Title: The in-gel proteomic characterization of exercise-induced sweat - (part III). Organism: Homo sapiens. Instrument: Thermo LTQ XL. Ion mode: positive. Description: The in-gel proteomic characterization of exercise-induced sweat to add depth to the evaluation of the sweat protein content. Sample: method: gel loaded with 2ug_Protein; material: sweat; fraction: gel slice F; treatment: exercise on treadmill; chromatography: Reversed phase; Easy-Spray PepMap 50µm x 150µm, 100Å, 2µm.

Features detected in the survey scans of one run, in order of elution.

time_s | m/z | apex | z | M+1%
1608 | 624.308 | 9.6e4 | - | -
1608 | 454.203 | 9.4e4 | - | -
1608 | 479.254 | 9.2e4 | - | -
1608 | 1338.698 | 9.2e4 | 1 | 78
1608 | 569.302 | 8.3e4 | - | -
1608 | 553.271 | 8.2e4 | - | -
1608 | 477.734 | 8.2e4 | - | -
1613 | 785.873 | 1.2e6 | 2 | 78
1613 | 685.434 | 2.0e5 | 1 | 33
1613 | 623.354 | 1.8e5 | 2 | 51
1613 | 533.923 | 1.4e5 | - | -
1613 | 415.906 | 1.0e5 | - | -
1613 | 799.880 | 1.0e5 | 2 | 89
1619 | 650.306 | 2.3e6 | 3 | 97
1619 | 974.956 | 1.4e6 | 2 | 108
1619 | 644.302 | 2.9e5 | 3 | 99
1619 | 861.392 | 2.7e5 | 2 | 103
1619 | 985.946 | 2.4e5 | 2 | 98
1619 | 796.869 | 1.7e5 | 2 | 87
1619 | 846.430 | 1.2e5 | - | -
1619 | 993.929 | 1.1e5 | 2 | 108
1626 | 813.364 | 8.3e4 | - | -
1650 | 498.583 | 2.1e5 | 3 | 84
1657 | 801.867 | 3.8e5 | 2 | 75
1657 | 747.371 | 2.6e5 | 2 | 76
1657 | 944.597 | 1.7e5 | - | -
1657 | 944.396 | 1.5e5 | - | -
1657 | 944.797 | 1.1e5 | - | -
1657 | 641.314 | 8.5e4 | 2 | 63
1657 | 944.998 | 8.4e4 | - | -
1665 | 726.344 | 8.5e6 | 2 | 76
1665 | 1104.497 | 1.7e6 | - | -
1665 | 1217.580 | 1.0e6 | - | -
1665 | 557.339 | 8.5e5 | 1 | 25
1665 | 976.456 | 5.6e5 | 1 | 33
1665 | 1106.501 | 3.1e5 | - | -
1665 | 477.233 | 3.1e5 | 1 | 25
1665 | 877.898 | 1.5e5 | - | -
1665 | 389.250 | 9.9e4 | - | -
1672 | 974.441 | 1.5e6 | 2 | 99
1672 | 985.932 | 9.5e4 | - | -
1672 | 649.963 | 8.6e4 | - | -
1678 | 1005.939 | 2.4e6 | - | -
1678 | 1006.440 | 1.4e6 | - | -
1678 | 759.395 | 6.6e5 | 1 | 40
1678 | 891.905 | 1.8e5 | - | -
1678 | 487.746 | 1.6e5 | 2 | 58
1678 | 1017.428 | 1.2e5 | - | -
1678 | 662.342 | 1.1e5 | - | -
1678 | 380.201 | 1.0e5 | - | -
1678 | 531.302 | 8.9e4 | - | -
1678 | 892.406 | 8.5e4 | - | -
1685 | 593.077 | 5.8e5 | - | -
1685 | 593.278 | 4.0e5 | - | -
1685 | 592.877 | 3.1e5 | - | -
1685 | 741.345 | 2.7e5 | - | -
1685 | 741.846 | 1.1e5 | - | -
1685 | 961.508 | 8.0e4 | 1 | 32
1692 | 772.063 | 1.1e7 | 1 | 34
1692 | 772.730 | 8.2e6 | - | -
1692 | 1014.581 | 3.0e6 | - | -
1692 | 507.794 | 2.1e6 | - | -
1692 | 1301.602 | 1.2e6 | - | -
1692 | 651.305 | 7.4e5 | - | -
1692 | 1002.417 | 9.4e4 | - | -
1704 | 1170.439 | 1.4e5 | 1 | 34
1704 | 657.233 | 8.0e4 | - | -
1728 | 917.462 | 4.4e5 | 2 | 86
1745 | 730.384 | 4.9e5 | 2 | 78
1745 | 487.258 | 4.0e5 | 3 | 83
1745 | 932.744 | 3.1e5 | 3 | 138
1745 | 1135.020 | 1.3e5 | 2 | 120
1745 | 485.271 | 1.2e5 | - | -
1745 | 390.234 | 9.2e4 | - | -
1745 | 519.276 | 9.2e4 | - | -
1753 | 806.404 | 8.3e4 | - | -
1778 | 757.016 | 1.8e5 | 3 | 121
1786 | 761.428 | 4.5e5 | 1 | 32
1786 | 961.508 | 1.9e5 | 1 | 51
1786 | 1090.551 | 1.5e5 | - | -
1786 | 890.471 | 1.2e5 | - | -
1786 | 565.308 | 9.6e4 | - | -
1794 | 706.397 | 1.1e6 | 2 | 73
1794 | 676.846 | 4.9e5 | 2 | 70
1794 | 702.377 | 3.3e5 | 1 | 32
1794 | 733.351 | 1.8e5 | 2 | 94
1794 | 472.214 | 1.7e5 | - | -
1794 | 815.460 | 1.6e5 | - | -
1794 | 585.298 | 1.1e5 | - | -
1794 | 1042.586 | 9.1e4 | 1 | 56
1809 | 573.262 | 9.0e6 | 3 | 95
1809 | 859.891 | 5.6e6 | - | -
1809 | 696.326 | 1.8e6 | 2 | 70
1809 | 777.857 | 1.1e6 | 2 | 82
1809 | 697.831 | 1.7e5 | - | -
1809 | 855.387 | 8.1e4 | - | -
1814 | 589.677 | 8.0e4 | - | -
1820 | 735.832 | 8.3e5 | 2 | 67
1820 | 581.283 | 3.6e5 | 2 | 69
1820 | 876.429 | 1.7e5 | 1 | 35
1820 | 1123.474 | 1.7e5 | 1 | 51
1820 | 1161.562 | 1.3e5 | - | -
1820 | 1051.492 | 9.4e4 | - | -
1820 | 589.878 | 8.6e4 | - | -
1827 | 664.812 | 2.1e5 | 2 | 59
1836 | 592.843 | 4.9e5 | 2 | 62
1836 | 958.512 | 2.4e5 | 1 | 55
1836 | 798.481 | 1.6e5 | - | -
1843 | 559.307 | 4.1e5 | 2 | 58
1843 | 903.477 | 1.4e5 | 1 | 37
1843 | 541.013 | 1.0e5 | - | -
1843 | 540.762 | 1.0e5 | 2 | 46
1843 | 790.392 | 8.7e4 | 1 | 38
1851 | 933.073 | 8.0e4 | 3 | 122
1859 | 749.036 | 2.1e5 | 3 | 135
1859 | 1121.786 | 1.6e5 | - | -
1859 | 590.078 | 1.3e5 | - | -
1867 | 721.825 | 1.9e5 | 2 | 76
1867 | 589.878 | 1.1e5 | - | -
1883 | 765.899 | 1.5e6 | 2 | 78
1883 | 607.342 | 8.7e4 | 2 | 68
1899 | 740.359 | 2.0e5 | 2 | 68
1899 | 793.870 | 1.6e5 | 2 | 103
1907 | 617.283 | 4.5e6 | - | -
1907 | 666.820 | 2.1e5 | 1 | 7
1907 | 742.366 | 1.8e5 | 2 | 75
1907 | 742.115 | 1.2e5 | 2 | 140
1907 | 666.569 | 1.1e5 | 2 | 105
1907 | 1255.541 | 8.3e4 | - | -
1913 | 624.290 | 1.7e6 | 2 | 68
1913 | 960.445 | 9.6e5 | 1 | 54
1913 | 889.407 | 3.9e5 | 1 | 51
1913 | 350.134 | 2.6e5 | - | -
1913 | 726.344 | 2.5e5 | 1 | 36
1913 | 1248.576 | 1.9e5 | - | -
1913 | 688.083 | 1.1e5 | - | -
1913 | 912.404 | 9.5e4 | 2 | 64
1913 | 1127.539 | 9.1e4 | - | -
1920 | 966.442 | 1.5e6 | 2 | 97
1920 | 977.432 | 1.2e5 | 2 | 82
1926 | 677.353 | 2.3e6 | 2 | 71
1926 | 1418.902 | 3.6e5 | 1 | 28
1926 | 1418.567 | 3.3e5 | - | -
1926 | 673.828 | 1.5e5 | 2 | 45
1926 | 1064.178 | 1.2e5 | - | -
1926 | 657.233 | 1.2e5 | 1 | 36
1926 | 366.139 | 1.1e5 | 1 | 11
1926 | 674.078 | 1.1e5 | - | -
1926 | 575.297 | 8.2e4 | - | -
1926 | 822.409 | 8.1e4 | - | -
1942 | 913.905 | 1.2e5 | 2 | 99
1950 | 1105.201 | 1.6e5 | 2 | 97
1950 | 1105.452 | 1.5e5 | 2 | 78
1950 | 693.281 | 1.4e5 | - | -
1950 | 1472.932 | 1.3e5 | 3 | 181
1974 | 767.890 | 2.7e5 | 1 | 34
1974 | 1200.075 | 2.3e5 | 2 | 129
1974 | 650.352 | 1.5e5 | - | -
1974 | 800.384 | 1.0e5 | - | -
1980 | 552.325 | 1.0e6 | 2 | 53
1980 | 626.771 | 8.2e5 | 2 | 72
1980 | 889.512 | 5.4e5 | 1 | 59
1980 | 1252.536 | 1.1e5 | 1 | 81
1980 | 475.280 | 9.4e4 | - | -
1996 | 409.230 | 2.4e5 | - | -
1996 | 667.326 | 1.9e5 | 3 | 126
1996 | 500.746 | 1.8e5 | 2 | 77
1996 | 500.996 | 1.5e5 | - | -
1996 | 496.494 | 8.1e4 | - | -
2004 | 738.618 | 1.5e5 | - | -
2004 | 738.868 | 9.8e4 | - | -
2004 | 738.116 | 9.7e4 | 1 | 49
2020 | 738.039 | 8.2e6 | 1 | 13
2020 | 738.373 | 5.1e6 | 1 | 5
2020 | 738.707 | 2.5e6 | - | -
2020 | 1106.556 | 1.5e6 | 2 | 72
2020 | 732.365 | 5.6e5 | - | -
2020 | 921.484 | 1.3e5 | - | -
2020 | 670.724 | 1.3e5 | - | -
2020 | 1074.520 | 1.3e5 | - | -
2020 | 745.366 | 1.2e5 | - | -
2020 | 670.926 | 1.1e5 | - | -
2026 | 878.435 | 1.2e6 | - | -
2026 | 779.366 | 8.8e5 | - | -
2026 | 850.440 | 1.3e5 | - | -
2033 | 742.377 | 3.9e6 | 3 | 109
2033 | 679.346 | 2.8e6 | 2 | 77
2033 | 782.391 | 4.2e5 | 1 | 39
2033 | 1058.539 | 3.5e5 | 1 | 61
2033 | 895.475 | 3.4e5 | 1 | 53
2033 | 1052.993 | 3.3e5 | 2 | 132
2033 | 1358.690 | 2.3e5 | 1 | 41
2033 | 690.337 | 2.1e5 | 2 | 72
2033 | 463.218 | 1.2e5 | - | -
2033 | 698.319 | 1.1e5 | 2 | 84
2033 | 1054.499 | 8.4e4 | - | -
2039 | 747.048 | 2.7e5 | 3 | 119
2039 | 648.316 | 1.7e5 | 2 | 67
2039 | 910.979 | 1.1e5 | 2 | 82
2047 | 897.910 | 4.8e6 | 2 | 98
2047 | 899.412 | 1.2e6 | - | -
2047 | 777.388 | 3.5e5 | - | -
2047 | 682.007 | 2.7e5 | 3 | 124
2047 | 890.902 | 1.3e5 | 2 | 82
2054 | 586.680 | 8.2e4 | - | -
2062 | 1473.930 | 1.1e5 | 1 | 26
2062 | 1473.596 | 8.5e4 | 1 | 45
2069 | 638.818 | 1.3e5 | - | -
2069 | 511.255 | 1.2e5 | - | -
2069 | 511.055 | 1.0e5 | - | -
2069 | 511.456 | 9.4e4 | - | -
2069 | 638.567 | 9.2e4 | 2 | 117
2086 | 657.233 | 2.4e5 | 1 | 27
2086 | 913.896 | 1.3e5 | - | -
2086 | 366.139 | 1.2e5 | 1 | 10
2094 | 1346.226 | 7.0e5 | - | -
2094 | 1345.892 | 6.7e5 | - | -
2127 | 767.062 | 6.1e5 | 3 | 124
2127 | 1079.559 | 1.9e5 | 2 | 109
2127 | 977.496 | 1.0e5 | - | -
2135 | 713.865 | 3.1e6 | 2 | 80
2135 | 740.399 | 1.5e5 | - | -
2142 | 706.876 | 5.6e5 | - | -
2142 | 364.186 | 2.2e5 | 1 | 17
2142 | 732.832 | 1.3e5 | - | -
2142 | 735.841 | 9.9e4 | - | -
2147 | 705.372 | 1.7e7 | 1 | 15
2147 | 716.362 | 1.2e6 | - | -
2147 | 668.360 | 1.1e6 | - | -
2147 | 724.345 | 8.2e5 | - | -
2147 | 726.851 | 5.8e5 | 2 | 61
2147 | 696.368 | 2.5e5 | - | -
2147 | 737.331 | 1.9e5 | 2 | 65
2153 | 681.040 | 9.5e5 | 3 | 115
2153 | 915.481 | 1.1e5 | - | -
2160 | 784.437 | 8.3e5 | 2 | 83
2160 | 941.503 | 1.4e5 | - | -
2160 | 793.942 | 1.4e5 | 2 | 87
2160 | 642.386 | 1.4e5 | - | -
2160 | 805.925 | 1.3e5 | 1 | 39
2160 | 1028.537 | 1.2e5 | 1 | 53
2160 | 1188.023 | 9.5e4 | - | -
2168 | 746.902 | 6.1e5 | 2 | 87
2168 | 797.405 | 1.7e5 | 2 | 72
2168 | 824.415 | 1.0e5 | - | -
2176 | 705.325 | 9.7e4 | 2 | 79
2184 | 783.062 | 1.1e5 | 3 | 125
2193 | 761.730 | 9.9e5 | 3 | 131
2193 | 756.058 | 1.6e5 | - | -
2193 | 763.066 | 1.5e5 | - | -
2208 | 882.403 | 1.9e6 | 2 | 96
2208 | 767.724 | 3.0e5 | - | -
2208 | 768.058 | 1.6e5 | - | -
2208 | 768.392 | 1.1e5 | - | -
2208 | 893.394 | 1.0e5 | 2 | 130
2216 | 892.013 | 2.5e5 | - | -
2224 | 690.709 | 1.1e6 | 3 | 107
2224 | 808.584 | 5.0e5 | - | -
2224 | 1010.479 | 4.5e5 | - | -
2224 | 808.384 | 4.4e5 | 1 | 9
2224 | 808.784 | 4.0e5 | - | -
2224 | 1010.228 | 3.4e5 | 2 | 90
2224 | 808.985 | 2.2e5 | - | -
2224 | 1009.977 | 2.0e5 | 1 | 102
2224 | 808.183 | 1.7e5 | - | -
2239 | 843.439 | 4.1e5 | 2 | 90
2239 | 886.725 | 9.2e4 | - | -
2247 | 709.581 | 2.4e5 | - | -
2247 | 709.380 | 2.1e5 | - | -
2247 | 709.782 | 1.7e5 | - | -
2247 | 709.180 | 1.4e5 | - | -
2247 | 907.968 | 1.3e5 | 2 | 102
2247 | 709.983 | 9.4e4 | - | -
2256 | 1110.534 | 1.8e6 | - | -
2256 | 1086.024 | 8.1e4 | 2 | 95
2263 | 961.660 | 2.2e5 | - | -
2263 | 961.459 | 1.9e5 | - | -
2263 | 961.259 | 1.9e5 | - | -
2263 | 961.859 | 1.6e5 | - | -
2263 | 962.059 | 1.2e5 | - | -
2271 | 728.397 | 1.7e5 | - | -
2271 | 728.197 | 1.3e5 | - | -
2271 | 910.245 | 1.2e5 | - | -
2271 | 728.598 | 1.1e5 | - | -
2271 | 909.995 | 9.6e4 | 2 | 78
2271 | 744.074 | 8.4e4 | 3 | 111
2279 | 762.394 | 4.2e5 | 3 | 74
2279 | 657.234 | 2.9e5 | 1 | 28
2279 | 1173.979 | 2.8e5 | - | -
2279 | 1173.729 | 2.2e5 | 2 | 83
2279 | 1564.301 | 1.4e5 | 3 | 231
2279 | 1174.480 | 1.4e5 | - | -
2279 | 366.139 | 9.6e4 | - | -
2287 | 687.026 | 3.7e5 | 3 | 93
2287 | 683.963 | 2.8e5 | - | -
2287 | 684.163 | 2.3e5 | - | -
2287 | 854.451 | 2.2e5 | 2 | 84
2287 | 854.702 | 2.1e5 | - | -
2287 | 776.395 | 1.3e5 | - | -
2287 | 1030.036 | 1.2e5 | 2 | 120
2287 | 675.348 | 1.1e5 | - | -
2287 | 666.356 | 9.8e4 | 1 | 26
2287 | 682.369 | 8.4e4 | - | -
2296 | 733.895 | 7.1e5 | 2 | 86
2296 | 691.714 | 1.3e5 | - | -
2296 | 1104.057 | 9.5e4 | 2 | 119
2296 | 1077.523 | 8.1e4 | 2 | 117
2304 | 964.262 | 3.5e5 | 1 | 11
2304 | 729.631 | 1.3e5 | - | -
2304 | 964.862 | 1.2e5 | - | -
2304 | 729.882 | 1.1e5 | - | -
2311 | 937.498 | 6.1e6 | - | -
2311 | 839.693 | 1.1e6 | 1 | 9
2311 | 839.442 | 1.1e6 | 2 | 68
2311 | 835.939 | 9.8e5 | 2 | 60
2311 | 839.192 | 6.3e5 | 1 | 57
2311 | 835.688 | 5.8e5 | 2 | 161
2311 | 686.381 | 3.1e5 | - | -
2311 | 948.487 | 2.3e5 | 2 | 90
2311 | 1296.750 | 2.3e5 | - | -
2311 | 886.499 | 1.6e5 | 1 | 43
2311 | 578.244 | 1.5e5 | - | -
2311 | 835.188 | 1.4e5 | - | -
2311 | 940.004 | 1.2e5 | - | -
2311 | 1016.539 | 9.9e4 | 2 | 81
2311 | 965.061 | 9.8e4 | - | -
2311 | 625.334 | 9.7e4 | - | -
2311 | 831.683 | 9.6e4 | 2 | 78
2311 | 831.935 | 9.5e4 | - | -
2311 | 956.972 | 9.2e4 | - | -
2318 | 964.461 | 2.5e5 | 1 | 16
2318 | 652.338 | 1.7e5 | 2 | 56
2318 | 835.439 | 1.6e5 | - | -
2318 | 765.014 | 1.3e5 | - | -
2326 | 930.492 | 4.4e6 | 2 | 104
2326 | 705.868 | 1.2e6 | 2 | 69
2326 | 1180.619 | 1.4e5 | - | -
2326 | 897.447 | 1.2e5 | - | -
2326 | 932.997 | 1.0e5 | - | -
2342 | 1110.033 | 1.9e6 | 2 | 131
2342 | 740.357 | 1.3e6 | 3 | 138
2342 | 1121.023 | 2.1e5 | 2 | 113
2342 | 748.018 | 1.8e5 | - | -
2342 | 668.360 | 1.5e5 | - | -
2342 | 753.340 | 8.1e4 | - | -
2349 | 984.926 | 1.8e5 | - | -
2349 | 811.392 | 1.1e5 | 3 | 117
2357 | 852.415 | 2.0e5 | 2 | 101
2357 | 686.162 | 1.1e5 | - | -
2357 | 808.447 | 8.9e4 | - | -
2365 | 831.941 | 1.7e6 | 2 | 66
2365 | 831.690 | 1.1e6 | 2 | 155
2365 | 827.686 | 2.4e5 | 2 | 51
2365 | 1002.035 | 1.6e5 | 2 | 66
2365 | 827.437 | 1.5e5 | 2 | 101
2372 | 846.413 | 2.9e6 | - | -
2372 | 846.163 | 2.8e6 | - | -
2372 | 835.694 | 2.5e6 | - | -
2372 | 835.444 | 2.3e6 | 2 | 72
2372 | 845.912 | 1.5e6 | 1 | 78
2372 | 835.193 | 1.3e6 | 1 | 72
2372 | 1144.597 | 6.0e5 | 1 | 56
2372 | 899.970 | 6.0e5 | 2 | 96
2372 | 572.802 | 3.8e5 | - | -
2372 | 1008.542 | 2.7e5 | 2 | 92
2372 | 1023.055 | 2.1e5 | 2 | 112
2372 | 831.190 | 2.1e5 | - | -
2372 | 830.940 | 1.8e5 | 2 | 133
2372 | 944.505 | 1.4e5 | - | -
2372 | 779.952 | 1.1e5 | 2 | 81
2372 | 1065.084 | 9.5e4 | 2 | 146
2372 | 778.908 | 9.0e4 | - | -
2372 | 605.303 | 8.7e4 | 2 | 58
2372 | 951.028 | 8.6e4 | 2 | 112
2372 | 1209.600 | 8.0e4 | - | -
2380 | 907.968 | 9.7e4 | 2 | 81
2380 | 849.917 | 9.3e4 | - | -
2388 | 653.843 | 3.6e5 | 2 | 42
2388 | 653.593 | 2.4e5 | 2 | 85
2388 | 871.122 | 1.6e5 | 3 | 157
2396 | 822.428 | 6.5e5 | 2 | 76
2396 | 822.177 | 3.4e5 | 1 | 65
2396 | 886.467 | 9.6e4 | - | -
2396 | 961.544 | 8.5e4 | 1 | 52
2404 | 822.679 | 6.1e5 | - | -
2404 | 817.920 | 8.9e4 | - | -
2404 | 779.667 | 8.5e4 | - | -
2413 | 817.668 | 1.6e5 | - | -
2413 | 850.658 | 1.2e5 | - | -
2428 | 1032.975 | 1.0e5 | 2 | 107
2436 | 905.525 | 4.5e5 | 2 | 108
2436 | 882.443 | 1.3e5 | - | -
2445 | 952.014 | 1.3e5 | - | -
2453 | 1216.533 | 1.8e6 | 1 | 64
2453 | 832.438 | 4.7e5 | 1 | 7
2453 | 832.688 | 2.4e5 | - | -
2453 | 832.939 | 1.6e5 | - | -
2461 | 875.428 | 1.3e5 | 2 | 78
2461 | 875.679 | 1.1e5 | - | -
2469 | 891.974 | 1.8e7 | 2 | 105
